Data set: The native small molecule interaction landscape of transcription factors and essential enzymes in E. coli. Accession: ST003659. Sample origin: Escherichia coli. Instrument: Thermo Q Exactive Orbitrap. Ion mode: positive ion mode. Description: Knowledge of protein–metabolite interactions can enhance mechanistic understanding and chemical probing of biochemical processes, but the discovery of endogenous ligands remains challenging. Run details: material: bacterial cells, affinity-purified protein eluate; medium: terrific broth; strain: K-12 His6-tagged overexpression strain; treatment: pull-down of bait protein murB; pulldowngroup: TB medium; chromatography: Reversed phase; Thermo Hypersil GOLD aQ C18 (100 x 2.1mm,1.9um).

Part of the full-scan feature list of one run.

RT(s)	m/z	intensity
36	265.131	1.4e5
38	265.364	1.5e5
40	118.157	1.2e5
54	301.224	5.4e7
54	317.219	1.3e7
54	200.104	3.8e6
54	331.159	5.9e5
54	241.320	3.5e5
54	180.101	2.8e5
54	850.072	2.3e5
55	239.224	8.9e8
55	219.242	1.5e7
55	240.221	6.2e6
55	887.282	2.2e6
55	242.218	2.1e6
55	988.402	4.6e5
55	178.143	2.0e5
55	353.207	1.5e5
57	279.263	1.1e7
57	297.183	8.2e6
57	299.180	5.1e6
57	255.219	4.5e6
57	222.086	4.0e6
57	277.201	3.4e6
57	238.081	1.4e6
57	909.264	9.9e5
57	320.062	9.7e5
57	359.183	7.4e5
57	263.109	6.3e5
57	337.145	5.3e5
57	393.172	4.5e5
57	1336.343	3.0e5
58	262.906	3.1e6
58	160.086	2.2e6
58	260.063	1.9e6
58	319.135	8.9e5
58	257.098	7.6e5
58	162.083	6.8e5
58	239.128	4.3e5
58	808.143	3.8e5
59	164.930	2.2e7
59	142.948	6.6e6
59	244.870	2.5e6
59	306.870	2.4e6
59	284.888	2.2e6
59	284.862	1.9e6
59	350.834	1.8e6
59	304.026	1.5e6
59	222.888	1.4e6
59	328.852	1.4e6
59	344.019	1.4e6
59	434.816	8.7e5
59	412.834	7.1e5
59	322.037	6.0e5
59	852.108	5.9e5
59	188.909	3.8e5
59	254.898	3.1e5
59	233.099	2.9e5
59	277.125	2.9e5
59	258.217	2.8e5
59	333.151	2.2e5
60	118.123	3.7e8
60	235.237	2.9e8
60	140.104	1.4e7
60	186.911	1.3e7
60	226.904	1.2e7
60	266.896	7.1e6
60	332.868	6.8e6
60	292.875	5.4e6
60	398.840	3.9e6
60	180.096	3.7e6
60	460.840	2.3e6
60	376.858	1.9e6
60	204.922	1.9e6
60	438.857	1.7e6
60	270.893	1.4e6
60	119.120	1.4e6
60	245.099	1.3e6
60	544.822	1.2e6
60	522.840	1.2e6
60	500.858	1.1e6
60	606.822	1.0e6
60	334.865	9.8e5
60	200.125	9.4e5
60	354.876	8.8e5
60	203.088	8.4e5
60	247.114	8.0e5
60	171.062	7.9e5
60	228.901	7.3e5
60	416.876	6.5e5
60	189.073	6.2e5
60	248.911	6.1e5
60	584.840	5.7e5
60	384.011	5.6e5
60	310.886	5.0e5
60	409.990	4.5e5
60	668.822	4.5e5
60	141.102	4.4e5
60	205.103	3.7e5
60	577.955	3.7e5
60	291.903	3.0e5
60	211.055	2.3e5
60	225.070	2.3e5
61	482.822	1.9e6
61	246.068	1.9e6
61	136.112	1.9e6
61	438.832	1.5e6
61	150.127	1.4e6
61	504.803	1.4e6
61	173.078	1.2e6
61	588.786	1.0e6
61	650.786	9.7e5
61	217.104	9.7e5
61	522.815	9.0e5
61	610.767	8.2e5
61	628.804	7.8e5
61	690.804	7.5e5
61	694.750	7.4e5
61	672.768	6.7e5
61	400.836	6.6e5
61	301.125	6.2e5
61	566.804	5.9e5
61	291.141	5.8e5
61	544.797	5.6e5
61	311.067	5.6e5
61	774.786	5.4e5
61	416.850	4.6e5
61	858.768	4.5e5
61	335.167	4.5e5
61	195.060	4.5e5
61	1110.715	4.4e5
61	716.731	4.4e5
61	375.162	4.3e5
61	289.125	4.1e5
61	193.952	4.0e5
61	215.089	4.0e5
61	734.767	3.8e5
61	712.786	3.8e5
61	756.752	3.7e5
61	778.733	3.5e5
61	1026.732	3.4e5
61	354.048	3.2e5
61	818.749	3.1e5
61	796.768	3.1e5
61	800.713	2.9e5
61	840.731	2.8e5
61	377.177	2.7e5
61	321.151	2.7e5
61	1194.696	2.7e5
61	964.732	2.7e5
61	506.801	2.6e5
61	650.760	2.6e5
61	379.901	2.5e5
61	329.055	2.3e5
61	836.786	2.2e5
61	378.855	2.1e5
61	525.983	2.1e5
61	248.084	2.1e5
61	314.055	2.0e5
61	242.283	1.9e5
61	329.096	1.8e5
61	968.677	1.5e5
61	151.034	1.3e5
61	287.109	1.2e5
62	286.060	4.6e6
62	392.024	2.0e6
62	436.014	1.8e6
62	497.989	1.7e6
62	432.017	1.5e6
62	352.032	1.5e6
62	563.960	1.4e6
62	370.043	1.3e6
62	332.915	9.5e5
62	326.053	7.9e5
62	339.908	7.8e5
62	498.014	7.7e5
62	457.996	7.5e5
62	372.907	5.6e5
62	422.884	5.5e5
62	356.912	5.4e5
62	349.182	4.6e5
62	687.961	4.2e5
62	438.879	4.1e5
62	118.089	4.1e5
62	299.916	4.0e5
62	771.942	3.5e5
62	227.088	2.9e5
62	347.167	2.8e5
62	420.019	2.7e5
62	193.044	2.7e5
62	990.658	2.6e5
62	233.944	2.4e5
62	416.897	2.3e5
62	437.235	2.3e5
62	159.062	2.2e5
62	310.933	2.1e5
62	939.907	2.1e5
62	727.979	2.0e5
62	330.050	1.8e5
62	345.151	1.7e5
